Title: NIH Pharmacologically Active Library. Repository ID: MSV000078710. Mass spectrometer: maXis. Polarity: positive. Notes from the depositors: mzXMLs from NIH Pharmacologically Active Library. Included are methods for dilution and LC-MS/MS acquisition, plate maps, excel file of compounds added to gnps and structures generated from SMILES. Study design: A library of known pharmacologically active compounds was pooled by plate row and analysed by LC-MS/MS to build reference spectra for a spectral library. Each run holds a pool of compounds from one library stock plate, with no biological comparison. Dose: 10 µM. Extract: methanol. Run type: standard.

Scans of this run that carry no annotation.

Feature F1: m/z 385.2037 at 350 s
56.8936 160
74.8899 166
105.0677 313
107.0848 213
107.8978 173
115.0480 146
133.0643 999
142.9787 156
234.1250 153
295.8581 153

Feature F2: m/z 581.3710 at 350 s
127.0387 94
163.0912 94
216.1062 92
217.0757 96
290.1342 94
330.1637 96
372.1646 92
469.2407 151
559.6434 113
581.3627 999

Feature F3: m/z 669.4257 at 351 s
134.0779 443
244.1581 463
269.9271 505
339.2963 463
397.0252 453
407.1784 463
530.7579 525
537.3810 638
538.4039 947
539.3857 999

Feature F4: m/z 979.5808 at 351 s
371.1477 285
379.2050 268
405.1687 280
440.1259 297
465.1646 761
466.1581 345
537.3853 999
538.4319 285
833.1258 321
842.8456 303

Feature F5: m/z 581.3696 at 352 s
58.0615 892
127.0444 830
172.0672 676
172.9298 676
193.0479 722
217.8625 922
221.7428 692
415.8351 830
469.2108 722
540.2694 999

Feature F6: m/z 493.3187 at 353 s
133.0682 138
171.0636 102
229.1421 102
233.9302 106
243.1209 138
255.9381 106
287.1455 102
317.9435 122
352.1864 106
493.3134 999

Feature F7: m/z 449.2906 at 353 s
164.9369 316
190.9576 341
257.1303 341
260.8073 359
273.2601 324
297.0748 359
322.0415 529
341.2317 401
368.8857 393
449.2900 999

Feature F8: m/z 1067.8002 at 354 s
69.0208 331
216.9207 306
282.2090 300
313.1813 475
314.1892 312
537.3954 587
551.4128 456
553.3879 999
554.3934 456
920.0074 300

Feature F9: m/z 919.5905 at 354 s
175.9857 296
405.1741 373
406.3040 301
407.1815 344
537.3876 999
565.9697 432
657.9882 310
677.9803 344
789.9946 534
790.9778 320

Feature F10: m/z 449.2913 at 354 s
127.0333 769
151.0284 884
200.0291 671
233.0786 999
235.9620 688
249.1567 671
324.2347 982
341.1177 639
391.2016 655
419.1742 671

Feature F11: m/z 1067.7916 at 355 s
363.9594 416
496.8544 389
501.8090 407
537.3846 971
551.4182 426
553.3809 999
554.3982 638
690.7888 490
949.7714 453
977.2136 379

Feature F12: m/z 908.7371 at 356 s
175.1382 199
307.2601 217
333.1328 212
394.3224 999
395.1443 194
395.3316 271
537.3727 203
537.4009 398
539.3774 203
830.9627 190

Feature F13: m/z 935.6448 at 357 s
221.0542 135
321.1410 260
419.1790 340
420.1805 165
420.2097 141
421.2325 999
422.2303 226
433.7650 88
537.3922 125
772.6957 93

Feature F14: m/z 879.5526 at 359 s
269.8123 194
345.1724 190
363.1539 202
365.1317 999
366.1424 331
367.1473 194
537.3864 715
538.3960 258
539.4158 241
705.2000 211

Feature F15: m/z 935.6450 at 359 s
146.9829 302
226.9474 255
283.1218 281
315.8946 265
419.1809 999
420.1860 468
421.1927 317
421.2287 432
423.2007 250
538.4010 416

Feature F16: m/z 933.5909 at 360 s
178.1162 83
209.0861 85
292.9717 77
386.1584 96
419.1848 999
420.1831 432
421.2150 76
537.4017 151
538.3931 81
572.2994 77

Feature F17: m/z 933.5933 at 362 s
219.0009 199
301.1641 212
408.3765 217
419.1844 999
420.1801 336
420.2423 199
421.2220 274
432.8163 279
438.8662 195
538.3960 340

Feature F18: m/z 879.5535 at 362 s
103.8938 333
163.0786 356
333.2198 340
365.1345 999
366.1426 560
372.1688 371
416.9480 409
518.2009 340
537.3979 818
538.3911 431

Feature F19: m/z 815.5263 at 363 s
128.0403 243
159.0800 337
242.9533 293
275.9382 276
416.6638 243
435.2463 248
455.4823 265
537.3944 999
538.3934 458
569.1389 243

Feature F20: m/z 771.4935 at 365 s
226.9451 91
331.1598 91
361.9840 87
381.7332 87
537.4068 158
538.3683 130
539.4147 100
649.5481 93
753.5903 106
771.4867 999

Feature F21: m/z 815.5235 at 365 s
195.1501 353
291.1189 326
340.1665 462
381.1539 299
459.1729 401
537.3871 999
539.3801 299
575.8063 313
636.8129 306
681.3740 353

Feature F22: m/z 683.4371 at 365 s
132.9857 139
156.0795 117
221.9714 103
232.2166 113
243.1117 129
411.0642 110
493.2721 103
537.3701 165
537.4241 113
683.4342 999

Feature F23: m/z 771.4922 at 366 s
200.0967 103
307.0857 119
316.1821 97
468.8448 105
512.8055 110
537.3986 92
545.0687 110
555.5929 103
627.9135 103
771.4859 999

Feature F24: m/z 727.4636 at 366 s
188.0669 67
199.1069 60
213.1033 73
259.0873 72
259.1161 87
281.1768 63
367.2856 63
641.3505 122
714.9022 62
727.4573 999

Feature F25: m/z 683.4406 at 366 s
199.0900 84
287.1387 131
357.1943 95
360.2175 83
416.1642 105
419.2003 84
515.0842 86
597.3256 165
640.1418 88
683.4343 999

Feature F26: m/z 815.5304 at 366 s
82.1184 71
301.1387 113
305.2086 58
536.9994 77
537.3906 999
538.3945 458
539.3953 145
540.4057 220
729.2947 57
729.4129 57

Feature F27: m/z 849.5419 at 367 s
216.9822 177
306.1900 192
335.1263 452
402.9649 170
434.7690 192
535.4370 192
537.3907 999
538.3843 293
734.9062 174
807.9846 199

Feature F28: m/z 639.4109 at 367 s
100.9510 111
124.0872 108
142.0569 127
199.0872 127
222.9479 108
225.1346 111
243.1674 113
381.1071 113
577.3209 113
639.4018 999

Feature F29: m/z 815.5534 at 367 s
301.1396 56
537.3929 999
538.3954 491
539.3929 169
540.3909 32

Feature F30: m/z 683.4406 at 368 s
182.1153 29
187.1101 28
199.0928 47
215.0515 29
224.9166 34
232.0839 29
359.1831 41
419.2210 34
597.3321 39
683.4329 999
